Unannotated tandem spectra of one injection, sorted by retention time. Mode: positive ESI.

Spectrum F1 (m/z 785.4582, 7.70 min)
{59.0154:4|63.0437:5|103.0870:5|110.0125:5|121.0943:5|124.1652:5|132.9181:5|154.9792:5|211.7744:6|435.1375:5|571.2050:5|649.9332:5|720.6288:5|725.4280:16|726.4260:13|785.4554:100}

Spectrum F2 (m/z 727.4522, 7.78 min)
{80.8923:1|88.1019:1|111.0709:1|184.0727:1|315.9013:1|512.3329:2|513.3362:1|539.2191:1|671.7496:1|691.4235:2|692.4238:1|709.4385:13|710.4410:4|727.4498:100}

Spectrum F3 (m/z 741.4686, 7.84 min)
{54.9543:2|68.1008:2|93.9307:2|150.8144:2|153.9738:2|170.1189:3|190.0953:3|193.1255:3|226.8648:3|292.0961:3|311.0382:3|330.3425:3|461.7107:3|568.2106:3|681.4437:13|682.4352:3|707.8129:3|741.4655:100}

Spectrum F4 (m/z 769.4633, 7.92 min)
{121.9879:3|127.0386:14|184.0723:4|203.1042:3|203.1689:3|230.2470:12|357.3999:4|398.1751:3|589.4282:4|607.6643:4|691.4245:8|709.4421:34|744.3168:6|769.4623:100}

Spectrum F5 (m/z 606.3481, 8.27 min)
{51.9720:61|70.1001:62|75.0075:59|78.0025:67|87.8743:61|132.8778:63|133.1041:76|137.0525:77|184.0741:100|195.0526:70|271.1143:66|288.1019:70|300.0991:73|375.6596:70|418.7300:70|434.8766:69|598.0938:59}

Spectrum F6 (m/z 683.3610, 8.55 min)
{78.1128:8|85.0573:4|104.1060:5|133.1022:4|159.8385:5|160.9279:4|184.0727:40|185.0759:5|189.1103:5|204.1362:5|211.0929:11|222.7718:5|226.0433:5|227.1270:8|269.0982:8|269.1349:13|437.2134:30|495.2147:25|495.2529:23|515.7918:5|683.3554:100}

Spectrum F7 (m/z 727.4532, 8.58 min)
{184.0731:4|387.2628:3|405.2708:7|512.3347:4|513.3380:5|531.3487:2|659.4019:5|677.4142:20|695.4238:100|709.4310:2|727.4562:32}

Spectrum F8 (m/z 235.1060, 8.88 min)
{111.0532:22|151.0386:54|152.0419:3|235.1055:100}

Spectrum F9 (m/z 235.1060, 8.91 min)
{111.0531:17|151.0385:45|235.1054:100}

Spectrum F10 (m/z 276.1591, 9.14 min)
{244.1340:1|276.1583:100}

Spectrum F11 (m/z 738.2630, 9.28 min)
{132.1014:6|184.0726:3|190.1063:3|192.1219:2|320.1695:3|360.1998:2|400.2320:7|440.2628:6|480.2935:5|574.3715:100|575.3749:48|576.3868:27|577.3904:13|610.3481:4|611.3494:2|738.2584:3}

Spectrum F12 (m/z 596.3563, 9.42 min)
{56.9872:6|73.0295:6|92.1028:6|114.8662:7|120.0266:5|130.1540:5|140.9169:6|158.0038:6|168.9259:7|184.0725:100|197.8678:6|273.2728:6|347.9107:6|438.0092:5|486.7545:5|517.3676:6|563.2437:5}

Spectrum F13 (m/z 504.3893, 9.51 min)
{313.2729:1|341.2674:1|413.2872:1|504.3885:100}

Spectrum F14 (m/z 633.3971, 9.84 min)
{55.9042:47|90.0595:51|114.0770:51|191.8200:53|279.3020:52|314.3229:48|411.3080:81|417.8038:46|483.8046:52|531.3778:100|532.3870:55|568.3893:58|618.0679:50}

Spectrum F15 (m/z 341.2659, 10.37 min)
{340.3923:11|341.2646:100|341.3928:3}

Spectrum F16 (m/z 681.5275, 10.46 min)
{184.0726:4|185.0752:1|211.2030:1|235.1288:1|256.2592:1|285.2422:2|307.2594:1|339.1557:1|340.1573:1|447.2933:1|453.2077:4|454.2069:1|469.2753:10|470.2787:3|681.5229:100}

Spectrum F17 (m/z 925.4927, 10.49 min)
{61.0244:6|68.9623:7|101.8760:7|109.0031:6|114.0416:8|172.9543:7|218.1525:7|222.8053:8|305.2098:10|347.0915:19|405.1364:35|408.3694:7|489.2461:36|508.0889:7|515.2556:22|594.4102:7|651.2950:100|652.2888:18|677.3002:26|925.4877:62}

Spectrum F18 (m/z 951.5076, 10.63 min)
{85.0281:3|91.0386:4|97.0281:2|119.0851:2|127.0390:4|184.0728:2|201.0378:3|243.0835:5|297.1844:2|331.2255:3|347.0935:25|363.0894:2|365.1039:8|405.1353:84|406.1380:9|487.2292:17|488.2343:11|515.2590:57|516.2616:14|677.3107:100|678.3147:28|789.4507:7|790.4479:3|951.5013:46}

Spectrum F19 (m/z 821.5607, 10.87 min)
{171.1375:3|199.1691:3|227.1999:12|228.2028:6|411.2676:2|411.3068:49|741.6003:100|821.5585:8}

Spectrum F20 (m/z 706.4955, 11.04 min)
{67.0196:2|75.9077:2|75.9450:2|95.0320:2|101.0421:2|206.9947:2|237.2807:3|245.9252:3|323.0833:6|359.4449:3|439.2000:11|443.3271:9|444.3322:4|495.2642:100|523.2993:21|524.3034:12|537.8839:4|542.6445:3|551.3261:96|554.0884:3|607.3892:25|608.3583:3}

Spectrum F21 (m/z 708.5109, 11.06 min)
{52.0170:5|57.9207:5|94.9389:6|178.2124:5|227.2000:88|236.1484:7|336.0625:6|339.0170:6|439.1969:8|446.3459:13|472.3589:11|495.2636:89|498.3734:7|505.3930:6|525.3001:6|551.3254:100|573.9865:7|607.3888:31|608.3781:9}

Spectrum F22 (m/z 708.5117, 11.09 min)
{227.1998:16|439.2013:8|495.2643:91|496.2671:2|551.3266:100|552.3304:2|553.3351:3|607.3890:33|663.4509:5}

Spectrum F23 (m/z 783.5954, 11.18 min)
{59.0360:1|90.9781:1|158.8507:1|174.7938:1|192.8445:1|193.1033:1|199.1317:1|227.1991:2|274.9194:1|313.3571:1|335.2268:1|379.7476:1|411.9742:1|501.3401:1|524.7748:1|527.3482:1|555.3823:1|568.8341:1|583.4102:1|585.1525:1|585.9344:1|615.0696:1|761.1213:1|783.5912:100}

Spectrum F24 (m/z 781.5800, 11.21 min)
{528.3572:1|731.9128:1|781.5764:100}

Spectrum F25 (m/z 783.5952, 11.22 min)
{71.0852:1|79.0706:1|227.1990:2|311.2946:1|527.3484:1|555.3823:1|583.4070:1|783.5901:100}

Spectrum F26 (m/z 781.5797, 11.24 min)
{659.3652:1|781.5762:100}

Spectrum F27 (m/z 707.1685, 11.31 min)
{67.9832:6|71.8891:6|113.8759:7|144.8858:6|178.0558:7|189.1105:7|190.1181:6|196.9109:7|257.0860:7|283.2589:14|312.0801:7|321.3282:7|323.0861:25|324.0860:17|349.7950:7|423.1958:11|424.2821:9|443.3278:18|444.3358:46|445.3331:12|519.3542:12|523.2974:44|524.3024:100|525.3041:33|533.3748:13|549.2123:7|591.0405:6}

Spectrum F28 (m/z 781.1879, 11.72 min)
{54.9650:3|90.0091:3|115.0259:3|124.9562:3|350.9052:4|399.2316:3|411.1345:4|428.3578:4|518.3686:5|640.0891:4|686.6412:4|781.1828:100}

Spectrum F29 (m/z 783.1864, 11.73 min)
{74.9537:20|81.9660:21|142.9611:20|146.8469:18|167.9564:21|185.0199:23|193.7696:18|198.9742:50|227.1994:23|243.9698:18|273.1463:24|325.2317:22|408.8742:19|528.9979:22|557.3780:100|733.8964:22|772.5112:21}

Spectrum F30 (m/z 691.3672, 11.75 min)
{81.0827:1|124.9996:1|198.8526:1|227.2010:1|245.0986:1|269.2483:1|307.7305:1|323.0857:4|359.3862:1|429.3166:5|435.4626:1|443.3344:3|453.2160:1|472.8058:1|509.2817:11|523.2953:2|570.6050:1|571.4174:2|572.4240:1|622.5164:1|657.7975:1|691.3650:100}

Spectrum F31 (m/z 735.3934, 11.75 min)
{59.0322:1|104.1063:2|114.9990:1|176.1796:1|192.1223:1|254.9298:1|283.2621:5|284.2666:1|311.2918:2|367.1128:6|387.3616:1|422.7868:1|442.0920:1|450.8985:1|473.3426:9|474.3723:2|479.3286:4|482.2013:1|487.1047:1|487.3545:4|535.2925:2|547.3892:1|553.3057:6|561.4102:2|567.3226:3|615.4360:1|700.5793:1|735.3912:100}

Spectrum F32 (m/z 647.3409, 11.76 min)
{53.9452:1|59.8975:1|77.9796:1|227.2015:1|256.3113:1|279.0609:1|369.2970:1|385.2899:7|399.3079:2|410.6873:1|421.2659:2|465.2070:1|465.2560:27|479.2721:6|517.3821:1|527.3893:3|560.4202:2|579.2595:1|596.6334:1|623.7068:1|647.3333:100}

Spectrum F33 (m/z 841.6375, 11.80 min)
{841.6333:100|841.7675:3|841.8331:4}

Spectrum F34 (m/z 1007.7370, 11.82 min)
{83.9274:1|91.8611:1|109.0373:1|124.1634:1|147.8611:1|199.7650:1|202.0813:1|214.7583:1|283.2615:2|294.7171:1|323.1185:1|336.3893:1|395.3233:1|443.8443:1|830.0770:1|1007.7321:100}

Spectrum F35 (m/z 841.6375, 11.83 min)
{227.1988:1|839.6047:1|841.6339:100}

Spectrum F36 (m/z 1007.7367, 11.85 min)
{50.0646:1|54.0841:1|60.0275:1|64.0062:1|83.9634:1|123.8303:1|131.8452:1|147.0265:1|149.9894:1|159.8352:1|217.9630:1|283.2624:2|484.7711:1|489.9229:1|557.5706:1|727.4948:1|730.6633:1|872.2629:1|1007.7319:100}

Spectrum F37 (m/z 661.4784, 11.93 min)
{279.0591:4|399.3064:22|421.2653:5|479.2725:100|661.4725:26}

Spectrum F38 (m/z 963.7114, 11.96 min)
{76.0663:1|283.2632:4|307.2608:1|415.7946:1|509.3532:1|546.8409:1|614.6660:1|643.8441:1|765.1248:1|905.8091:1|963.7058:100}

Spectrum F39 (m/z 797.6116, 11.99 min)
{104.1072:1|411.2130:1|797.6077:100}

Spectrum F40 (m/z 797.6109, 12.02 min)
{104.1064:1|797.6080:100}

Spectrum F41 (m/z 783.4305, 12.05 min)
{270.9848:13|273.1790:9|288.9953:2|329.0266:5|555.2185:100|556.2218:31|557.2181:5|783.4257:46}

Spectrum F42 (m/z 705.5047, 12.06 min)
{323.0855:27|327.0776:2|381.2957:2|443.3326:47|444.3361:6|453.2171:3|474.3747:2|505.2895:2|523.2985:100|524.3016:12|579.3608:2|705.5071:21}

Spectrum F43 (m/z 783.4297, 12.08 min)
{270.9848:11|273.1791:10|329.0261:5|555.2188:100|556.2220:29|557.2214:5|783.4266:44}

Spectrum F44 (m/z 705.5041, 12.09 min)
{323.0854:25|381.2965:3|443.3327:41|444.3371:4|453.2172:3|523.2985:100|524.3027:9|579.3566:3|705.5074:26}

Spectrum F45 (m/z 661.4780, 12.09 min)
{279.0595:4|399.3066:22|479.2729:100|661.4744:18}

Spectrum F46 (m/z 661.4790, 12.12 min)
{279.0594:4|399.3067:21|479.2728:100|661.4744:20}

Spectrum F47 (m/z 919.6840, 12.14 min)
{51.9129:1|66.0394:1|101.9564:1|118.1036:1|162.9907:1|173.9171:1|197.8363:1|199.1967:1|231.7515:1|233.1008:1|283.2620:2|480.4678:1|565.6025:1|579.1115:1|682.2460:1|719.2617:1|808.7915:1|919.6814:100}

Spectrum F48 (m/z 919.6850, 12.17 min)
{63.0657:1|111.0927:1|117.0298:1|158.0816:2|173.9187:1|186.0482:1|201.2386:1|283.2658:1|313.2859:1|319.2241:3|592.3209:3|617.5466:1|639.4915:1|657.9297:1|919.6815:100}

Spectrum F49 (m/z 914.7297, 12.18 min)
{57.9374:8|64.0834:9|76.8782:8|77.9871:11|84.8657:9|92.8754:10|119.0287:9|128.1633:9|132.0641:10|161.1133:11|163.2109:9|285.2416:12|301.8885:9|307.2624:57|309.2775:100|347.0940:28|365.3319:9|373.8632:11|469.2759:15|585.5865:9|631.3284:98|632.3275:44|659.3570:18|685.3610:24|686.3599:22|752.5238:15}

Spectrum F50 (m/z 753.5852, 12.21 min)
{753.5820:100|753.7022:3|753.7504:3}

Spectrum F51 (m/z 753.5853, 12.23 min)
{753.5814:100}

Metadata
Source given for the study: environmental samples
MS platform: LTQ Orbitrap Elite
Preparation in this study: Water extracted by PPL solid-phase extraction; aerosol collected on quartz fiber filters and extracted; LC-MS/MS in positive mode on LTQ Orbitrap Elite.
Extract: PPL solid-phase extraction
Material: seawater or river water
Setting: pier ocean water
Method: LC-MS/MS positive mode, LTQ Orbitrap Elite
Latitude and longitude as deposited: 32.87 N, 117.26 W
Title: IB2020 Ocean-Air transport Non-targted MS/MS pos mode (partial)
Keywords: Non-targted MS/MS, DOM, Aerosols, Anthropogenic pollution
